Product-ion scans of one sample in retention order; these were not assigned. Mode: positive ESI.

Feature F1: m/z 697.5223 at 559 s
strong (>30%): 697.521
medium (5-30%): 117.091 190.901 215.147 233.171 282.283 283.259 563.381 694.468 694.568 695.443 695.507
weak (<5%): 197.109 343.174 469.313 687.489 694.997 695.642

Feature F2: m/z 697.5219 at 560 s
strong (>30%): 697.525
medium (5-30%): 157.134 177.115 186.127 197.077 209.082 233.180 238.158 273.193 303.144 416.756 441.296 453.371 465.890 551.707 671.578 694.459 695.547

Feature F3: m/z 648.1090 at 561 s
strong (>30%): 648.106
medium (5-30%): 99.080 115.075 137.057 154.078 157.107 171.122 175.131 185.123 227.810 309.155 334.207 391.405 409.356 448.319 645.408 645.481 645.509

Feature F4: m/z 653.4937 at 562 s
strong (>30%): 653.495
medium (5-30%): 117.088 186.121 283.147 295.196 360.234 425.292 425.314 649.775 650.471 651.500
weak (<5%): 137.103 175.103 228.810 247.821 256.194 259.172 373.739

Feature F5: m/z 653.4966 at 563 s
strong (>30%): 653.496
medium (5-30%): 97.067 148.118 267.192 318.279 343.230 343.248 344.230 357.284 438.289 443.297 564.443 649.116 650.475 650.974 651.424 651.467 651.509

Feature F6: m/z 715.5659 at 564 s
strong (>30%): 711.814 712.153 715.570
medium (5-30%): 87.046 117.092 137.105 230.149 249.158 409.273 416.253 487.850 493.676 672.984 712.480 712.834 713.497 713.550 713.987

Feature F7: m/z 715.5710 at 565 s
strong (>30%): 711.812 712.482 715.568
medium (5-30%): 87.046 99.080 101.097 175.138 177.126 283.257 319.192 631.940 711.469 711.903 711.974 712.145 712.212 713.309 713.568

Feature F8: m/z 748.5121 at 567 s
strong (>30%): 745.499 748.512
medium (5-30%): 133.085 146.089 243.139 283.262 355.249 360.247 363.912 407.295 469.290 493.285 551.039 580.589 697.128 746.040 746.167 746.534

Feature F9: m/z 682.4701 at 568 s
strong (>30%): 682.473
medium (5-30%): 117.090 166.128 172.096 237.159 267.178 329.197 343.224 350.715 401.251 442.291 513.254 569.309 625.371 671.475 679.437 679.503 680.455

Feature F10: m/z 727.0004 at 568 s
strong (>30%): 727.000
medium (5-30%): 108.083 190.139 192.135 264.174 267.180 283.261 322.854 398.319 469.306 471.288 664.442 723.429 723.498 723.554 724.003 724.237 724.497

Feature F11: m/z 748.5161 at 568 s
strong (>30%): 748.515
medium (5-30%): 117.092 175.132 307.273 365.152 399.254 446.772 487.306 614.049 699.987 745.395 745.499 745.550 745.583 745.830 746.035 746.172 746.525

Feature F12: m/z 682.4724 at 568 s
strong (>30%): 682.468
medium (5-30%): 81.023 117.090 166.126 175.136 186.120 215.140 233.177 397.420 401.231 403.248 425.300 455.309 634.413 679.505 680.344 680.452 680.814

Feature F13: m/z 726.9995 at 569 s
strong (>30%): 726.996
medium (5-30%): 115.075 150.064 159.120 175.131 176.997 283.259 395.754 471.307 487.344 717.530 723.312 724.023 724.255 724.510 724.993 725.025 725.470

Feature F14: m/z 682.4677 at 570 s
strong (>30%): 682.468
medium (5-30%): 108.088 166.127 168.103 171.094 186.124 209.076 253.845 264.198 271.158 283.268 372.784 389.187 389.280 459.324 638.167 679.445 679.634

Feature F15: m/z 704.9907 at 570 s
strong (>30%): 704.985
medium (5-30%): 137.102 161.115 186.081 199.129 206.137 273.189 359.231 427.798 440.360 447.298 544.981 625.503 701.539 701.966 702.516 703.133 703.477

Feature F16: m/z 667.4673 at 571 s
strong (>30%): 108.084 117.091 447.287 552.344 643.813 664.408 664.451 665.434 665.515
medium (5-30%): 101.098 222.918 246.184 293.872 313.223 327.696 329.003 547.249 663.666

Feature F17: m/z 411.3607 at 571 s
strong (>30%): 411.365
medium (5-30%): 153.093 179.181 193.085 200.135
weak (<5%): 81.071 135.109 149.142 155.102 158.097 209.078 222.114 226.079 229.164 258.052 283.249 409.179 409.362

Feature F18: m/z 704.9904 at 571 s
strong (>30%): 702.506 704.988
medium (5-30%): 99.118 117.088 141.052 175.131 190.904 234.148 283.266 301.203 350.240 383.247 406.273 549.376 577.723 587.341 621.350 703.335

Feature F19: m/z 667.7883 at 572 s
strong (>30%): 667.788
medium (5-30%): 81.032 195.799 214.143 215.152 244.162 273.184 284.811 289.917 325.203 369.348 385.242 488.978 606.569 659.805 664.459 664.511 665.454

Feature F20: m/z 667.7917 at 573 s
strong (>30%): 667.786
medium (5-30%): 195.148 195.802 206.138 244.167 250.968 283.261 291.212 302.206 467.286 505.331 525.357 583.395 589.614 656.959 664.458 665.473 665.577

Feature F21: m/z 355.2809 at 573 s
strong (>30%): 355.281
medium (5-30%): 80.949 198.082 239.150 285.157 291.233 312.321 314.928 335.076 353.163

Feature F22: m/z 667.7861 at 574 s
strong (>30%): 667.785
medium (5-30%): 81.031 137.108 148.043 157.104 173.091 204.149 213.116 224.170 225.108 327.076 385.237 484.311 660.945 663.660 664.307 664.481 665.431

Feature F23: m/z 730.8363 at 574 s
strong (>30%): 726.999 730.832
medium (5-30%): 143.089 158.113 227.051 235.044 244.166 253.843 273.195 411.352 453.290 496.842 704.486 727.425 727.484 727.575 728.008 728.534

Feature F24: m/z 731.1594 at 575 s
strong (>30%): 731.163
medium (5-30%): 115.072 157.108 158.056 175.113 177.128 292.068 343.994 371.741 621.083 682.467 691.701 727.496 727.550 727.997 728.154 728.450 729.591

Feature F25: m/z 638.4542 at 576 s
strong (>30%): 635.433 638.449
medium (5-30%): 85.103 98.986 172.981 233.181 283.260 339.191 367.212 373.263 475.810 486.303 634.635 635.907 635.975 636.421 636.471 636.535

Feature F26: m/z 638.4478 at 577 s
strong (>30%): 638.443
medium (5-30%): 225.114 228.804 283.284 284.264 620.587 632.920 635.959 636.412
weak (<5%): 175.132 309.201 328.253 425.400 481.285 569.369 624.820 635.179 636.506

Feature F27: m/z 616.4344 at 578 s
strong (>30%): 227.925 245.937 267.940 289.944 477.988 540.004 558.017 616.433
medium (5-30%): 225.929 246.921 269.935 290.920 311.946 349.965 393.966 413.978 455.990 475.991

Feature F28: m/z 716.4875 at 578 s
strong (>30%): 716.485
medium (5-30%): 99.080 117.092 123.083 233.177 244.168 313.197 335.900 376.210 431.280 447.294 447.813 456.313 616.470 710.479 713.161 713.540 714.465

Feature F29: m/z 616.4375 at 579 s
strong (>30%): 245.935 477.989 540.012 616.436
medium (5-30%): 241.939 243.944 252.927 274.931 287.948 289.941 290.926 329.962 331.954 351.959 393.969 455.986 475.995 558.021

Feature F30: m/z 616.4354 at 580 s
strong (>30%): 289.944 540.005 558.017 616.434
medium (5-30%): 227.927 228.912 243.941 247.932 267.941 274.929 290.925 311.947 329.958 331.956 393.969 413.975 475.994 477.990

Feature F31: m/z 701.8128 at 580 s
strong (>30%): 416.278 701.811
medium (5-30%): 108.087 169.091 195.797 206.144 216.867 241.034 273.177 305.189 379.174 391.241 457.268 626.918 685.375 697.976 698.565 699.555

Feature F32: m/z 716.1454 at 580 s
strong (>30%): 713.518 713.562 716.153
medium (5-30%): 87.048 185.116 254.144 289.212 317.213 379.176 438.296 467.322 485.835 623.433 658.824 699.977 712.475 714.489 714.598

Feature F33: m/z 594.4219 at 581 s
strong (>30%): 594.424
medium (5-30%): 137.133 185.068 209.080 249.020 281.297 283.267 295.147 310.307 323.149 374.306 389.176 474.300 583.425 591.286 591.399 591.435 591.637

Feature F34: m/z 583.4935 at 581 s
strong (>30%): 583.495
medium (5-30%): 190.901 283.268 357.249 382.401 437.426 475.149 558.010 581.314 581.466
weak (<5%): 80.948 97.068 189.085 214.022 235.164 280.298 283.110 297.047

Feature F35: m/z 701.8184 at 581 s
strong (>30%): 175.132 701.822
medium (5-30%): 101.090 157.127 159.117 256.726 273.191 281.852 291.229 302.209 363.918 367.191 380.215 409.781 447.284 491.014 505.326 699.579

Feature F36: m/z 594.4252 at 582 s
strong (>30%): 594.421
medium (5-30%): 119.084 141.090 154.124 164.096 166.058 196.141 207.884 283.260 387.274 426.185 443.274 506.352 539.144 547.269 591.386 591.601 592.257

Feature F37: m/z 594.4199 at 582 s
strong (>30%): 594.421
medium (5-30%): 195.104 196.069 282.296 305.869 310.316 311.258 355.078 377.199 394.360 425.163 575.606 590.643 591.386 591.414 591.615 591.958 592.448

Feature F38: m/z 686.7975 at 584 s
strong (>30%): 683.538 686.799
medium (5-30%): 99.084 137.106 190.901 213.097 214.141 234.175 248.160 307.143 325.220 356.253 389.249 403.243 416.277 433.279 481.271 684.558

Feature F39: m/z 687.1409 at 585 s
strong (>30%): 685.427 687.136
medium (5-30%): 108.090 154.070 175.135 204.161 233.173 253.100 342.718 404.240 409.773 428.793 522.415 634.251 683.543 684.541 685.487 685.555

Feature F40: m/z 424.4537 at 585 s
strong (>30%): 424.453
medium (5-30%): 133.084 168.064 177.088 200.208
weak (<5%): 122.034 130.999 156.957 160.126 167.001 213.136 253.013 253.103 291.169 377.221 380.424 386.121 407.441

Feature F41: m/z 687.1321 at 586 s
strong (>30%): 687.135
medium (5-30%): 175.126 259.193 271.156 292.972 293.703 313.158 330.175 355.034 583.400 585.113 683.560 683.993 684.563 684.811 685.447 685.490 685.579

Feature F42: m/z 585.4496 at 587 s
strong (>30%): 585.452
medium (5-30%): 190.899 193.084 217.071 231.037 233.074 243.182 249.144 253.104 301.146 307.227 307.278 309.155 313.160 465.213 473.343 565.531 583.334

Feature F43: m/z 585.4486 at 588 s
strong (>30%): 585.451
medium (5-30%): 80.948 190.902 253.106 557.999
weak (<5%): 183.080 184.974 233.071 250.117 280.905 282.277 359.169 378.224 558.042 582.375 583.030 583.366 583.593

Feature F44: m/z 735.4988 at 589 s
strong (>30%): 173.079 733.999 735.491
medium (5-30%): 101.094 123.110 157.119 162.989 351.256 383.095 416.258 486.991 585.459 621.434 670.462 696.710 708.369 733.522 733.587

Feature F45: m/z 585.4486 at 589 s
strong (>30%): 585.449
medium (5-30%): 583.308 583.425
weak (<5%): 156.107 174.107 175.129 181.082 188.908 213.071 281.291 353.068 455.995 471.353 501.391 527.301 530.394 553.302 558.003

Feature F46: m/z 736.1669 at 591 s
strong (>30%): 491.365 733.513 736.165
medium (5-30%): 173.056 191.019 229.148 267.155 307.950 316.238 335.188 340.238 345.235 385.751 403.295 407.254 474.326 635.003 641.083

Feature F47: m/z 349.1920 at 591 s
strong (>30%): 131.067 207.136 251.127 291.123 301.133 347.146

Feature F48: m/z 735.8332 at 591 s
strong (>30%): 735.831
medium (5-30%): 117.091 157.125 173.080 175.130 224.159 307.707 340.129 419.218 432.817 448.252 622.455 672.570 732.137 733.003 733.512 734.015 734.181

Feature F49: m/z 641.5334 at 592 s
strong (>30%): 641.534
medium (5-30%): 116.081 385.186 456.290 638.455 638.945 639.455 639.500
weak (<5%): 111.039 137.074 165.055 253.141 289.142 407.181 468.284 638.578 638.680 638.774

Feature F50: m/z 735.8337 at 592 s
strong (>30%): 735.834
medium (5-30%): 117.085 123.038 267.154 279.130 289.112 291.211 305.872 321.128 382.340 435.286 665.421 696.965 709.650 721.376 732.978 733.503 734.012

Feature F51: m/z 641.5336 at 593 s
strong (>30%): 641.533
medium (5-30%): 117.094 165.054 205.143 253.099 271.126 384.216 526.996 638.179 638.943 639.412 639.463 639.512 639.975
weak (<5%): 337.201 400.155 553.373 628.180

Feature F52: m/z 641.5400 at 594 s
strong (>30%): 641.532
medium (5-30%): 190.896 253.144 638.438 639.511
weak (<5%): 218.968 237.034 247.048 299.144 311.180 320.952 328.076 332.913 353.142 459.310 638.173 639.407 639.453

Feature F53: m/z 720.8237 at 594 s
strong (>30%): 720.823
medium (5-30%): 125.060 244.164 282.861 308.200 351.229 383.248 422.262 493.651 518.846 619.409 666.463 679.468 687.140 690.084 718.149 718.527 719.021

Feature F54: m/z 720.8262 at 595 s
strong (>30%): 720.821
medium (5-30%): 240.942 313.208 325.214 331.205 335.709 363.911 416.400 435.273 485.976 488.336 496.331 506.993 717.506 718.490 718.970 719.003 719.195

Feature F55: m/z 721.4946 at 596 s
strong (>30%): 721.494
medium (5-30%): 108.082 175.142 283.112 302.230 305.869 322.213 363.176 389.253 409.286 454.968 571.389 676.391 718.512 718.570 718.964 719.172 719.473

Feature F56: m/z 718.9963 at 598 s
strong (>30%): 123.098 190.901 199.107 209.072 228.810 286.855 305.160 344.899 422.955 438.795 483.240 497.294 552.381 556.823 612.918 677.786 679.452 717.489

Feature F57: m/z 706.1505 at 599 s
strong (>30%): 706.147
medium (5-30%): 87.044 157.121 235.162 251.822 267.166 278.690 323.235 363.912 438.287 466.292 467.317 496.334 689.464 695.922 698.801 703.473 704.481

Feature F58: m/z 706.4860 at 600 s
strong (>30%): 706.484
medium (5-30%): 351.722 702.999 704.488 704.838
weak (<5%): 125.085 186.119 213.108 237.106 314.177 371.250 390.329 402.937 503.052 574.392 590.671 704.568 704.712

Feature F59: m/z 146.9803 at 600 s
strong (>30%): 123.964 133.960 146.977
medium (5-30%): 100.946 117.948
weak (<5%): 137.969

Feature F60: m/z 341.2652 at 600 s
strong (>30%): 341.268
medium (5-30%): 118.960 123.088 164.074 167.061 206.892 251.089 281.104 298.277 320.912 322.321 339.263
weak (<5%): 338.208 338.750

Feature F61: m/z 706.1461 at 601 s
strong (>30%): 706.148
medium (5-30%): 81.022 97.065 202.098 233.175 235.153 241.140 293.186 305.875 313.202 331.226 352.244 360.263 396.918 702.504 703.497 703.577 703.646

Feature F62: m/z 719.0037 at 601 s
strong (>30%): 719.000
medium (5-30%): 117.096 137.107 187.114 293.195 305.870 307.696 325.223 342.221 383.140 495.265 551.330 607.385 663.446 665.458 717.004 717.435 717.491

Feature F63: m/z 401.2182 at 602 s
strong (>30%): 399.310
medium (5-30%): 115.963 352.679 353.192 353.680
weak (<5%): 131.971 261.142 354.174 380.001 382.428 399.215

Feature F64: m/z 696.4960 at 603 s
strong (>30%): 696.489
medium (5-30%): 118.095 121.951 190.900 273.189 273.694 287.154 325.216 328.326 399.298 400.254 407.921 482.135 485.466 516.344 679.457 694.517 694.977

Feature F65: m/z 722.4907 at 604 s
strong (>30%): 685.434
medium (5-30%): 383.143 439.205 495.263 551.327 552.328 607.394 608.392 663.456 664.454 686.444 720.819
weak (<5%): 719.005

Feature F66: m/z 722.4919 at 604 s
strong (>30%): 663.454 685.435
medium (5-30%): 439.203 495.267 551.328 552.329 607.395 664.459 686.441 719.004
weak (<5%): 383.142 720.822

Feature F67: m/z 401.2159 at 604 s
strong (>30%): 352.678 399.307
medium (5-30%): 148.963 262.048 353.175 353.677 354.174 357.999 360.686 389.705 390.212 390.707 397.965
weak (<5%): 123.042 229.945 324.650 331.059

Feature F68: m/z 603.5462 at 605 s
strong (>30%): 603.545
medium (5-30%): 601.934
weak (<5%): 96.959 117.964 178.904 233.053 239.126 240.007 247.068 286.993 361.280 366.368 411.206 543.229 583.439 600.419 601.394 601.445

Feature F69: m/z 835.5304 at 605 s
strong (>30%): 173.079
medium (5-30%): 174.083 209.035 685.440 785.238 832.890 833.240 833.566 833.880
weak (<5%): 454.790 487.249 609.742 732.408 832.521

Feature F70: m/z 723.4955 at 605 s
strong (>30%): 685.436 686.435
medium (5-30%): 439.202 495.268 496.269 551.327 607.388 608.395 663.454 664.452 720.821
weak (<5%): 327.094 552.322 687.430 721.161

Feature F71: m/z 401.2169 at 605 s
strong (>30%): 399.310
medium (5-30%): 197.077 352.672 353.182 353.679 367.998 398.332
weak (<5%): 119.962 322.000 393.977

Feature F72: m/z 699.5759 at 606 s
strong (>30%): 696.485 696.990 699.574
medium (5-30%): 99.082 267.175 267.849 321.149 323.144 325.227 447.289 496.337 532.243 561.361 583.897 674.993 697.489 697.548 697.998

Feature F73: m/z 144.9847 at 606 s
strong (>30%): 121.966 131.962
medium (5-30%): 123.963

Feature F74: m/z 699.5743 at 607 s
strong (>30%): 696.985 699.575
medium (5-30%): 108.085 124.023 248.167 267.171 304.231 331.730 458.307 467.318 467.828 495.835 526.403 531.361 696.489 697.488 697.560 697.991
